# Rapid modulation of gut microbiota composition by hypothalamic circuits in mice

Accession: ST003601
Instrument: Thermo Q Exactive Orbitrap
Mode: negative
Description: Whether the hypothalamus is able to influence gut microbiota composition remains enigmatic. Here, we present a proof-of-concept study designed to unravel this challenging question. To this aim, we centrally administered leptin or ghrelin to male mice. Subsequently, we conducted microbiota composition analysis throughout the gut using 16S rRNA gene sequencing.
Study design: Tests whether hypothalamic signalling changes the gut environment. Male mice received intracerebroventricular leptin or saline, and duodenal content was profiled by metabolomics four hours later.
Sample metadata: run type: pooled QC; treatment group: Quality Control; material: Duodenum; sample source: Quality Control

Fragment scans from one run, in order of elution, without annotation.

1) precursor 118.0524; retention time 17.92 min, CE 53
[59.9153] 34; [65.0678] 48; [72.0094] 44; [74.0251] 100; [118.0535] 50

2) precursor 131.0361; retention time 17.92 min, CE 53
[60.0808] 60; [61.9886] 74; [69.0285] 53; [86.9410] 100

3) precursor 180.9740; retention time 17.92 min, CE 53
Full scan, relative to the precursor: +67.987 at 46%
[65.0144] 53; [83.0718] 49; [84.9751] 48; [92.0260] 98; [92.9208] 100; [169.2144] 56

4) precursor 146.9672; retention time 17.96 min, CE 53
[61.9883] 100

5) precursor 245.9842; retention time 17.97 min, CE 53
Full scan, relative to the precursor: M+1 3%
[61.9884] 100; [68.9960] 2

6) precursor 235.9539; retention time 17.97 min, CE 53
[52.3848] 3; [52.4737] 3; [61.9884] 100; [68.3764] 3; [78.3585] 3; [110.1418] 3; [121.3579] 4; [143.3654] 3; [179.7472] 3

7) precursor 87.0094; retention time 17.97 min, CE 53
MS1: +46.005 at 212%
[52.0107] 50; [58.8090] 53; [65.5606] 60; [65.8197] 69; [66.3649] 56; [66.8664] 60; [82.4158] 63; [87.0095] 100

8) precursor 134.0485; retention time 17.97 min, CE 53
[87.0941] 20; [91.9930] 23; [107.0377] 30; [134.0485] 100

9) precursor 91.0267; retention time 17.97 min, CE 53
[55.3634] 78; [56.1658] 100; [77.2971] 96

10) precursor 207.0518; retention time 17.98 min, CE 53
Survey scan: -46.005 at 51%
[73.0295] 71; [91.9924] 100; [103.0789] 65; [151.1933] 80

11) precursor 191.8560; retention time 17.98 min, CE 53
[61.9884] 100; [91.9913] 35; [105.0714] 18; [145.8633] 55; [145.9554] 16; [146.0544] 19; [160.9077] 18; [163.8746] 34

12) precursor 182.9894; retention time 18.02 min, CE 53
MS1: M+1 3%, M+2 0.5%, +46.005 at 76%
[68.9959] 100; [112.9871] 25

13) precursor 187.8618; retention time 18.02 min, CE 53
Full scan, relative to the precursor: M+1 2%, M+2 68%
[61.9884] 100; [91.9935] 4; [141.8693] 55; [147.1284] 2; [159.8799] 37; [172.9916] 3; [187.8621] 6

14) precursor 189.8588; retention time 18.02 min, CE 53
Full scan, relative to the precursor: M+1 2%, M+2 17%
[55.0671] 5; [57.9379] 4; [61.9884] 100; [76.0147] 4; [91.9919] 6; [143.8665] 75; [161.8771] 48; [189.8585] 11

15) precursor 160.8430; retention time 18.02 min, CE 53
[64.9716] 7; [91.9915] 10; [122.9112] 11; [160.8432] 100

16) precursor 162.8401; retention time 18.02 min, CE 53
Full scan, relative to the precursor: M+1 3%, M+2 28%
[57.9881] 8; [58.0173] 8; [61.9883] 28; [91.9934] 12; [118.9940] 12; [146.1501] 8; [156.0875] 10; [162.8405] 100

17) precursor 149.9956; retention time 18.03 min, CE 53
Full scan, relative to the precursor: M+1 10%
[73.4747] 74; [78.9115] 83; [82.4139] 95; [82.6768] 80; [85.2190] 96; [88.8851] 82; [94.4266] 100; [103.5460] 80; [132.5720] 86

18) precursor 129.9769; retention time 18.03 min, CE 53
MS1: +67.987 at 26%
[52.0388] 3; [55.9204] 2; [61.9883] 100; [88.0413] 3; [91.9921] 3

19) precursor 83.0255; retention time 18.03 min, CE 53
[53.0805] 16; [55.0029] 15; [57.0238] 17; [62.0152] 17; [83.0256] 100

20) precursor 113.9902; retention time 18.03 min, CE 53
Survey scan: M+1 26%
[68.9957] 83; [69.9994] 100; [86.9274] 49; [91.9933] 56; [106.8820] 60

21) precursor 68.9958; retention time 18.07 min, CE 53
[64.3190] 100

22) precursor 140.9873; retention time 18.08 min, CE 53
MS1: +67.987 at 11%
[70.9272] 38; [74.2007] 40; [76.5938] 41; [77.7960] 40; [90.1779] 41; [91.9898] 100; [134.6140] 45

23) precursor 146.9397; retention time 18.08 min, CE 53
[61.9884] 100

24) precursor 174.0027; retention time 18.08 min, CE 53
[54.8210] 9; [61.9884] 100; [68.9393] 9; [69.8500] 9; [91.9900] 13; [97.7729] 9; [156.6165] 10; [164.4889] 11

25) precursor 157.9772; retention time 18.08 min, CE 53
[61.9884] 100; [71.0000] 6; [91.9910] 10; [105.9660] 8; [112.0533] 28

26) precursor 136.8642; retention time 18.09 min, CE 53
[53.1131] 24; [57.8190] 33; [71.1398] 27; [76.1135] 35; [93.0355] 56; [118.1707] 28; [119.2776] 29; [136.8644] 100

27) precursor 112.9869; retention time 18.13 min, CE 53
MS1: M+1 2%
[68.9959] 100; [112.9873] 5

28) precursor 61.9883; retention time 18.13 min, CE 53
[61.9884] 100

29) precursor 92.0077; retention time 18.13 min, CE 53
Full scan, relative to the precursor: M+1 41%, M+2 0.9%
[55.9462] 74; [57.9861] 82; [62.9096] 77; [76.0126] 100; [80.9979] 100

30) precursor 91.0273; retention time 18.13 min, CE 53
[51.4382] 92; [51.7600] 82; [54.1674] 85; [56.8232] 86; [57.0244] 93; [62.3109] 88; [64.3033] 88; [64.7553] 100; [76.7424] 87

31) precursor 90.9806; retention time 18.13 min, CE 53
[58.6651] 78; [62.8643] 82; [67.4480] 100; [82.3477] 91

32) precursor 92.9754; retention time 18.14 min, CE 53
[65.0144] 100

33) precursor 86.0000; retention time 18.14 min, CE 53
[53.0651] 19; [54.1531] 19; [59.1104] 24; [59.2413] 21; [66.8101] 21; [69.9768] 21; [86.0003] 100

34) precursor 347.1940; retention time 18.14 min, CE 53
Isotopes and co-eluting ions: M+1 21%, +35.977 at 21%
[53.8733] 75; [81.6240] 93; [84.6245] 100; [91.5023] 85; [145.0996] 88; [274.9883] 93; [333.6070] 88

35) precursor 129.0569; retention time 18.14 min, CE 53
[51.6200] 9; [57.5699] 9; [68.2338] 9; [70.8107] 9; [75.9299] 11; [84.4445] 12; [84.9436] 100; [110.3867] 12; [113.2386] 11; [116.9739] 11

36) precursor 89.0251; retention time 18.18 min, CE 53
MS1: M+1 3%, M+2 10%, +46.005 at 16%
[76.1180] 2; [84.6374] 2; [89.0251] 100

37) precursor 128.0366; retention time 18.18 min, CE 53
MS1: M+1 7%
[84.4372] 12; [128.0368] 100

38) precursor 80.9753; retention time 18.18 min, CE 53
[60.2228] 83; [65.6897] 100; [68.2006] 94

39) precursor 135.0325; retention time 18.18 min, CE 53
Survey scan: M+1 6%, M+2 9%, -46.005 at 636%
[54.9619] 5; [65.0144] 38; [66.0098] 18; [89.0251] 18; [91.9926] 11; [92.0262] 100; [103.0799] 6; [118.9172] 6; [133.0179] 6; [135.0326] 61

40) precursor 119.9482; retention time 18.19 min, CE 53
[59.0089] 6; [59.0794] 6; [61.9883] 100; [91.9916] 12; [97.0469] 7
